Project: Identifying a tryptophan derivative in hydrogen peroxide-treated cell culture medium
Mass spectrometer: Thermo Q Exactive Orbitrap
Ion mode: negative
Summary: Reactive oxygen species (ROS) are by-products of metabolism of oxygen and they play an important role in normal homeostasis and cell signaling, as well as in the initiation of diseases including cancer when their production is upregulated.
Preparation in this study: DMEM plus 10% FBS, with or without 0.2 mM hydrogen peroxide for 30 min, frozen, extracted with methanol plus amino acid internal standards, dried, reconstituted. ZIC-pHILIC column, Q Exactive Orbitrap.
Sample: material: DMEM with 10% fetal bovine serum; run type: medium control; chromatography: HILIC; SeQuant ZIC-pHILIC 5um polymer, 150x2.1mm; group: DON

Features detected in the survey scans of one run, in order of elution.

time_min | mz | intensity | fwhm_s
11.41 | 660.2307 | 2.6e4 | 8
11.41 | 476.1658 | 2.6e4 | 6
11.41 | 102.0735 | 2.4e4 | 11
11.41 | 905.0550 | 2.3e4 | 20
11.44 | 147.0099 | 2.4e5 | 12
11.44 | 123.9920 | 8.4e4 | 15
11.44 | 226.0482 | 7.3e4 | 13
11.44 | 98.9727 | 7.0e4 | 16
11.44 | 131.0452 | 4.9e4 | 9
11.44 | 352.0912 | 4.1e4 | 12
11.44 | 337.1286 | 2.6e4 | 14
11.44 | 224.0001 | 2.4e4 | 11
11.44 | 410.0989 | 2.3e4 | 9
11.44 | 166.0612 | 2.2e4 | 29
11.46 | 80.9641 | 1.5e5 | 90
11.46 | 147.0733 | 1.2e5 | 9
11.46 | 365.1251 | 1.2e5 | 10
11.46 | 243.0749 | 9.1e4 | 13
11.46 | 174.9461 | 8.6e4 | 17
11.46 | 94.9625 | 8.5e4 | 18
11.46 | 180.9512 | 8.3e4 | 19
11.46 | 548.1920 | 7.1e4 | 11
11.46 | 351.0943 | 5.6e4 | 14
11.46 | 449.1074 | 4.8e4 | 11
11.46 | 267.0115 | 4.5e4 | 15
11.46 | 183.0550 | 2.4e4 | 14
11.49 | 132.0556 | 2.1e5 | 12
11.49 | 131.0352 | 1.6e5 | 8
11.49 | 163.0616 | 1.6e5 | 14
11.49 | 228.0639 | 1.1e5 | 16
11.49 | 244.1276 | 1.1e5 | 12
11.49 | 120.0556 | 9.3e4 | 25
11.49 | 122.0349 | 8.7e4 | 14
11.49 | 186.0777 | 7.7e4 | 20
11.49 | 171.0670 | 7.4e4 | 8
11.49 | 157.0511 | 7.1e4 | 18
11.49 | 105.0447 | 6.5e4 | 16
11.49 | 322.0365 | 6.5e4 | 15
11.49 | 130.0400 | 6.3e4 | 23
11.49 | 110.0349 | 6.2e4 | 28
11.49 | 182.1023 | 6.1e4 | 12
11.49 | 172.0620 | 6.0e4 | 18
11.49 | 175.0619 | 5.8e4 | 7
11.49 | 117.0194 | 4.5e4 | 9
11.49 | 278.0466 | 4.5e4 | 17
11.49 | 121.0396 | 4.1e4 | 26
11.49 | 202.0727 | 3.9e4 | 11
11.49 | 461.1135 | 3.7e4 | 14
11.49 | 136.9485 | 3.6e4 | 16
11.49 | 138.0663 | 3.2e4 | 23
11.49 | 225.0890 | 2.9e4 | 19
11.49 | 191.0190 | 2.8e4 | 27
11.49 | 78.9707 | 2.7e4 | 16
11.49 | 152.9261 | 2.5e4 | 16
11.49 | 135.0666 | 2.5e4 | 20
11.49 | 136.9611 | 2.4e4 | 14
11.49 | 213.0888 | 2.3e4 | 36
11.51 | 174.0399 | 2.1e5 | 12
11.51 | 145.0510 | 1.3e5 | 14
11.51 | 118.0400 | 6.8e4 | 7
11.51 | 150.0662 | 5.8e4 | 18
11.51 | 175.0370 | 5.8e4 | 14
11.51 | 190.0727 | 3.9e4 | 25
11.51 | 238.0160 | 3.1e4 | 15
11.51 | 180.9750 | 2.3e4 | 17
11.53 | 343.0913 | 1.2e5 | 14
11.53 | 96.9514 | 9.5e4 | 12
11.53 | 94.9630 | 8.6e4 | 25
11.53 | 81.0447 | 7.3e4 | 44
11.53 | 108.0192 | 5.4e4 | 19
11.53 | 182.0144 | 4.2e4 | 10
11.53 | 118.9505 | 4.1e4 | 17
11.53 | 266.0411 | 3.7e4 | 14
11.53 | 97.0396 | 3.2e4 | 36
11.53 | 154.0264 | 2.9e4 | 19
11.53 | 266.0284 | 2.9e4 | 19
11.53 | 222.0383 | 2.3e4 | 14
11.56 | 300.0490 | 9.2e4 | 14
11.56 | 132.0013 | 5.4e4 | 7
11.56 | 123.0553 | 5.1e4 | 38
11.56 | 241.0117 | 4.5e4 | 12
11.56 | 111.0552 | 3.7e4 | 26
11.56 | 132.9981 | 3.3e4 | 7
11.56 | 131.0833 | 2.4e4 | 40
11.58 | 96.9762 | 2.3e5 | 105
11.58 | 272.0541 | 2.2e5 | 15
11.58 | 137.0682 | 1.4e5 | 5
11.58 | 159.0289 | 9.9e4 | 17
11.58 | 133.0537 | 4.5e4 | 5
11.60 | 278.5285 | 5.7e4 | 14
11.60 | 272.0890 | 3.7e4 | 13
11.60 | 137.1270 | 2.6e4 | 5
11.62 | 137.0110 | 1.6e5 | 10
11.62 | 320.1067 | 9.3e4 | 11
11.62 | 132.0021 | 7.9e4 | 13
11.62 | 93.0178 | 6.2e4 | 49
11.62 | 132.9988 | 5.7e4 | 13
11.62 | 315.0964 | 4.2e4 | 11
11.62 | 316.0934 | 3.5e4 | 11
11.62 | 243.9913 | 3.3e4 | 7
11.62 | 177.0198 | 2.6e4 | 12
11.64 | 154.0112 | 7.9e4 | 13
11.64 | 155.0082 | 5.6e4 | 13
11.64 | 189.0397 | 4.9e4 | 52
11.64 | 342.0888 | 3.4e4 | 10
11.64 | 91.0493 | 2.9e4 | 14
11.64 | 273.0858 | 2.3e4 | 15
11.64 | 247.0392 | 2.2e4 | 10
11.67 | 119.0160 | 1.9e5 | 14
11.67 | 159.0217 | 1.7e5 | 13
11.67 | 115.0026 | 1.6e5 | 15
11.67 | 119.0290 | 1.1e5 | 15
11.67 | 94.9963 | 8.6e4 | 33
11.67 | 135.0392 | 7.2e4 | 14
11.67 | 115.0156 | 4.2e4 | 12
11.67 | 308.0988 | 3.6e4 | 19
11.67 | 192.9974 | 3.6e4 | 11
11.67 | 292.0602 | 3.4e4 | 10
11.67 | 219.0506 | 2.3e4 | 42
11.67 | 138.0438 | 2.3e4 | 15
11.67 | 321.1304 | 2.3e4 | 14
11.69 | 397.1150 | 1.0e5 | 13
11.69 | 311.0060 | 8.1e4 | 15
11.69 | 211.0008 | 7.0e4 | 16
11.69 | 114.0185 | 5.8e4 | 16
11.69 | 213.9923 | 4.7e4 | 8
11.69 | 297.0706 | 3.6e4 | 10
11.69 | 166.0137 | 3.2e4 | 18
11.69 | 149.0234 | 2.9e4 | 15
11.69 | 140.0707 | 2.7e4 | 75
11.72 | 193.0136 | 6.8e4 | 15
11.72 | 93.0335 | 6.1e4 | 610
11.72 | 195.0293 | 5.8e4 | 14
11.72 | 305.9954 | 4.2e4 | 16
11.72 | 374.0789 | 2.7e4 | 10
11.72 | 352.0966 | 2.5e4 | 10
11.74 | 236.0302 | 1.3e5 | 13
11.74 | 137.0099 | 1.3e5 | 6
11.74 | 215.0452 | 5.9e4 | 13
11.74 | 133.0533 | 4.3e4 | 7
11.74 | 429.1048 | 4.0e4 | 11
11.76 | 77.0273 | 2.0e5 | 14
11.76 | 115.0429 | 6.7e4 | 10
11.76 | 140.0108 | 3.5e4 | 17
11.76 | 386.0627 | 2.5e4 | 8
11.79 | 116.0455 | 2.1e5 | 11
11.79 | 75.0206 | 1.2e5 | 12
11.81 | 307.1147 | 1.9e5 | 12
11.81 | 388.0144 | 1.3e5 | 11
11.81 | 217.0825 | 1.3e5 | 12
11.81 | 287.1015 | 6.9e4 | 12
11.81 | 341.0734 | 3.7e4 | 7
11.81 | 72.0080 | 3.4e4 | 16
11.81 | 214.1063 | 3.3e4 | 9
11.81 | 188.0169 | 2.9e4 | 14
11.81 | 248.9836 | 2.2e4 | 21
11.83 | 231.0595 | 1.3e5 | 11
11.83 | 163.0617 | 1.3e5 | 5
11.83 | 229.0115 | 9.6e4 | 15
11.83 | 159.9919 | 9.0e4 | 15
11.83 | 284.0987 | 7.4e4 | 10
11.83 | 150.0662 | 5.8e4 | 5
11.83 | 279.9973 | 5.1e4 | 12
11.83 | 215.0324 | 4.8e4 | 15
11.83 | 118.0400 | 4.7e4 | 5
11.83 | 147.0667 | 4.6e4 | 5
11.83 | 136.8621 | 3.5e4 | 8
11.83 | 117.0194 | 3.2e4 | 9
11.83 | 243.0984 | 3.0e4 | 19
11.86 | 104.0146 | 1.0e5 | 7
11.86 | 104.0532 | 9.0e4 | 9
11.86 | 144.0268 | 8.9e4 | 14
11.86 | 247.0934 | 5.8e4 | 16
11.86 | 235.0666 | 5.6e4 | 12
11.86 | 278.9973 | 4.9e4 | 11
11.86 | 355.9783 | 4.7e4 | 14
11.86 | 217.0632 | 2.9e4 | 8
11.86 | 80.9736 | 2.5e4 | 11
11.86 | 231.0470 | 2.3e4 | 11
11.86 | 283.0071 | 2.3e4 | 11
11.88 | 282.0077 | 1.7e5 | 12
11.88 | 174.0400 | 1.2e5 | 14
11.88 | 144.0143 | 7.2e4 | 15
11.88 | 285.9864 | 4.1e4 | 14
11.88 | 275.1016 | 3.6e4 | 12
11.88 | 279.0002 | 3.4e4 | 11
11.88 | 182.0119 | 3.0e4 | 12
11.88 | 232.0565 | 2.6e4 | 10
11.88 | 108.0615 | 2.6e4 | 11
11.88 | 163.9990 | 2.2e4 | 14
11.90 | 177.0397 | 1.5e5 | 22
11.90 | 207.0505 | 3.0e4 | 22
11.92 | 296.0381 | 5.9e4 | 18
11.92 | 209.0120 | 3.6e4 | 15
11.92 | 276.0985 | 3.3e4 | 14
11.92 | 174.0876 | 2.6e4 | 9
11.92 | 274.1046 | 2.4e4 | 23
11.92 | 120.9798 | 2.3e4 | 12
11.95 | 302.5336 | 1.8e5 | 18
11.95 | 324.0258 | 9.4e4 | 14
11.95 | 233.0776 | 4.8e4 | 18
11.95 | 136.8621 | 4.1e4 | 7
11.95 | 84.9501 | 3.2e4 | 33
11.95 | 303.0358 | 2.8e4 | 16
11.95 | 392.0190 | 2.6e4 | 8
11.97 | 391.0222 | 2.1e5 | 9
11.97 | 278.0340 | 1.4e5 | 23
11.97 | 363.9837 | 1.1e5 | 17
11.97 | 232.0102 | 9.8e4 | 12
11.97 | 192.0173 | 9.1e4 | 12
11.97 | 335.0266 | 5.1e4 | 13
11.97 | 468.9997 | 3.9e4 | 8
11.97 | 367.9906 | 3.5e4 | 22
11.97 | 334.1259 | 3.5e4 | 12
11.97 | 288.0060 | 3.1e4 | 12
11.97 | 211.0251 | 3.0e4 | 14
11.97 | 303.0320 | 2.8e4 | 15
11.97 | 446.1520 | 2.7e4 | 16
11.97 | 628.0580 | 2.5e4 | 18
11.99 | 613.1414 | 8.5e4 | 14
11.99 | 322.0447 | 3.9e4 | 14
11.99 | 143.0452 | 2.5e4 | 33
12.01 | 146.9961 | 3.3e4 | 5
12.03 | 328.9812 | 6.1e4 | 12
12.03 | 147.0610 | 4.7e4 | 9
12.03 | 152.0456 | 2.9e4 | 12
12.03 | 163.0617 | 2.7e4 | 8
12.06 | 251.0035 | 1.3e5 | 12
12.06 | 258.0384 | 9.4e4 | 16
12.06 | 250.0072 | 3.3e4 | 12
12.08 | 103.0390 | 1.1e5 | 34
12.08 | 136.8621 | 3.9e4 | 11
12.08 | 363.0915 | 3.6e4 | 12
12.08 | 246.9679 | 3.3e4 | 18
12.08 | 320.9954 | 2.4e4 | 11
12.10 | 404.1050 | 9.5e4 | 12
12.10 | 377.0861 | 8.9e4 | 14
12.10 | 94.9625 | 7.1e4 | 18
12.10 | 175.0240 | 6.9e4 | 16
12.10 | 134.0462 | 5.8e4 | 33
12.15 | 168.9899 | 1.9e5 | 15
12.17 | 115.0430 | 2.5e5 | 20
12.17 | 194.0244 | 1.6e5 | 29
12.17 | 91.0389 | 6.9e4 | 48
12.17 | 203.0668 | 5.4e4 | 29
12.17 | 171.0404 | 2.7e4 | 18
12.17 | 328.0278 | 2.5e4 | 31
12.19 | 167.9786 | 3.7e4 | 18
12.19 | 155.9460 | 3.4e4 | 40
12.22 | 210.9311 | 2.3e5 | 44
12.22 | 310.9022 | 6.1e4 | 36
12.22 | 288.9091 | 5.3e4 | 43
12.22 | 233.9240 | 3.8e4 | 40
12.22 | 211.9995 | 3.8e4 | 14
12.22 | 258.9210 | 2.6e4 | 53
12.24 | 115.0431 | 2.3e5 | 8
12.24 | 86.0237 | 4.1e4 | 226
12.24 | 292.8916 | 3.1e4 | 39
12.24 | 186.0513 | 2.9e4 | 18
12.24 | 182.0088 | 2.4e4 | 14
12.26 | 173.9567 | 2.1e5 | 40
12.26 | 286.9121 | 1.3e5 | 40
12.26 | 426.0227 | 4.3e4 | 35
12.26 | 136.8622 | 3.8e4 | 53
12.26 | 336.8987 | 3.6e4 | 51
12.26 | 168.9479 | 2.3e4 | 45
12.28 | 170.8325 | 1.6e5 | 26
12.28 | 168.8355 | 9.4e4 | 26
12.28 | 134.9721 | 6.4e4 | 43
12.28 | 209.9337 | 4.9e4 | 44
12.28 | 150.9372 | 2.9e4 | 44
12.28 | 234.9213 | 2.7e4 | 40
12.28 | 174.8283 | 2.5e4 | 29
12.31 | 174.9540 | 1.3e5 | 39
12.31 | 229.0827 | 3.0e4 | 19
12.33 | 140.9646 | 8.3e4 | 43
12.33 | 162.9592 | 5.9e4 | 37
12.33 | 122.9665 | 4.6e4 | 45
12.33 | 276.9317 | 2.8e4 | 40
12.35 | 156.9422 | 1.2e5 | 43
12.35 | 116.9585 | 4.1e4 | 173
12.38 | 167.9964 | 9.6e4 | 14
12.38 | 280.1040 | 5.1e4 | 12
12.38 | 188.9387 | 4.8e4 | 36
12.38 | 148.9609 | 3.6e4 | 43
12.38 | 152.9702 | 3.5e4 | 41
12.38 | 184.9673 | 3.1e4 | 37
12.38 | 174.9613 | 2.8e4 | 39
12.38 | 228.9315 | 2.6e4 | 33
12.38 | 246.9297 | 2.4e4 | 33
12.40 | 94.9965 | 7.2e4 | 19
12.40 | 160.0243 | 6.9e4 | 16
12.40 | 222.9146 | 4.7e4 | 35
12.40 | 166.9566 | 3.7e4 | 48
12.40 | 145.0448 | 2.5e4 | 12
12.40 | 156.9542 | 2.3e4 | 36
12.42 | 194.9393 | 7.4e4 | 41
12.42 | 93.0179 | 4.8e4 | 39
12.42 | 105.0367 | 4.4e4 | 12
12.45 | 150.0301 | 1.6e5 | 12
12.45 | 166.9954 | 3.8e4 | 12
12.45 | 223.7980 | 2.5e4 | 73
12.45 | 318.9797 | 2.3e4 | 11
12.47 | 94.9630 | 6.6e4 | 50
12.47 | 172.9163 | 2.3e4 | 34
12.49 | 180.9573 | 5.3e4 | 37
12.49 | 75.9935 | 2.8e4 | 151
12.51 | 229.0116 | 1.9e5 | 22
12.51 | 94.9959 | 5.3e4 | 7
12.51 | 236.9529 | 3.3e4 | 43
12.51 | 221.8002 | 2.7e4 | 76
12.54 | 260.9985 | 8.2e4 | 15
12.54 | 161.0083 | 2.8e4 | 12
12.56 | 336.0622 | 4.8e4 | 12
12.58 | 247.0306 | 1.2e5 | 12
12.58 | 265.0057 | 5.8e4 | 14
12.58 | 219.0618 | 3.2e4 | 17
12.58 | 120.0114 | 3.0e4 | 12
12.61 | 148.9637 | 4.5e4 | 14
12.63 | 134.9597 | 4.2e4 | 44
12.65 | 313.9311 | 1.1e5 | 41
12.65 | 144.9745 | 9.9e4 | 191
12.65 | 355.0416 | 4.9e4 | 11
12.65 | 198.9537 | 4.8e4 | 103
12.67 | 307.1512 | 9.8e4 | 12
12.67 | 193.0347 | 5.7e4 | 35
12.67 | 160.9485 | 2.3e4 | 46
12.70 | 94.9625 | 6.6e4 | 10
12.74 | 136.0230 | 4.2e4 | 8
12.77 | 194.9962 | 1.7e5 | 12
12.79 | 132.9857 | 1.4e5 | 9
12.81 | 235.9913 | 7.5e4 | 12
12.81 | 167.0011 | 3.0e4 | 13
12.81 | 384.9576 | 2.6e4 | 12
12.81 | 130.9976 | 2.5e4 | 9
12.83 | 91.0389 | 6.9e4 | 7
12.83 | 176.9411 | 3.2e4 | 20
12.83 | 72.9920 | 2.3e4 | 14
12.85 | 163.0239 | 2.1e5 | 16
12.85 | 314.9655 | 2.0e5 | 12
12.85 | 136.0232 | 1.2e5 | 10
12.85 | 119.0160 | 5.5e4 | 10
12.85 | 313.9691 | 4.7e4 | 12
12.87 | 309.0959 | 2.3e5 | 10
12.87 | 182.9961 | 1.3e5 | 13
12.87 | 71.0127 | 8.5e4 | 13
12.87 | 314.1127 | 7.7e4 | 9
12.87 | 392.9433 | 4.4e4 | 12
12.87 | 192.9190 | 3.4e4 | 20
12.87 | 188.0557 | 2.5e4 | 12
12.87 | 237.9881 | 2.4e4 | 17
12.90 | 196.9282 | 4.8e4 | 21
12.90 | 230.9908 | 4.3e4 | 12
12.90 | 272.9474 | 3.5e4 | 11
12.92 | 132.9846 | 1.3e5 | 12
12.92 | 80.9640 | 9.5e4 | 7
12.92 | 96.9508 | 8.2e4 | 5
12.92 | 406.0761 | 4.5e4 | 11
12.92 | 407.0729 | 3.7e4 | 9
12.94 | 136.9486 | 1.2e5 | 83
12.94 | 152.9262 | 1.1e5 | 80
12.94 | 133.0407 | 9.8e4 | 5
12.94 | 96.9856 | 9.4e4 | 17
12.94 | 289.0331 | 8.7e4 | 16
12.94 | 181.0135 | 4.9e4 | 21
12.94 | 276.8953 | 3.9e4 | 72
12.94 | 316.9544 | 3.7e4 | 15
12.96 | 180.9512 | 3.7e4 | 74
13.01 | 98.9657 | 2.1e5 | 74
13.01 | 203.0667 | 6.6e4 | 15
13.01 | 299.0936 | 4.8e4 | 12
13.01 | 166.0218 | 2.7e4 | 13
13.03 | 535.0384 | 1.4e5 | 14
13.03 | 107.0352 | 8.9e4 | 7
13.03 | 91.0290 | 2.9e4 | 58
13.03 | 536.0348 | 2.7e4 | 15
13.03 | 204.0637 | 2.4e4 | 13
13.05 | 96.9857 | 1.0e5 | 7
13.05 | 187.9808 | 2.5e4 | 16
13.07 | 168.9899 | 6.5e4 | 17
13.07 | 321.0636 | 2.9e4 | 13
13.10 | 435.1260 | 1.2e5 | 16
13.12 | 194.9365 | 2.1e5 | 27
13.12 | 236.9024 | 1.5e5 | 28
13.12 | 161.0446 | 1.3e5 | 14
13.12 | 91.0389 | 7.6e4 | 15
13.12 | 282.5182 | 6.2e4 | 13
13.12 | 219.0357 | 6.0e4 | 12
13.12 | 255.9128 | 5.5e4 | 29
13.12 | 352.8905 | 5.3e4 | 23
13.12 | 215.0323 | 4.4e4 | 13
13.12 | 185.9695 | 3.0e4 | 15
13.12 | 362.9965 | 2.9e4 | 12
13.14 | 292.9235 | 1.6e5 | 28
13.14 | 334.8799 | 1.4e5 | 27
13.14 | 299.0150 | 1.3e5 | 14
13.14 | 201.0374 | 1.1e5 | 12
13.14 | 355.0106 | 8.3e4 | 16
13.14 | 170.9961 | 6.1e4 | 88
13.14 | 272.9240 | 5.9e4 | 24
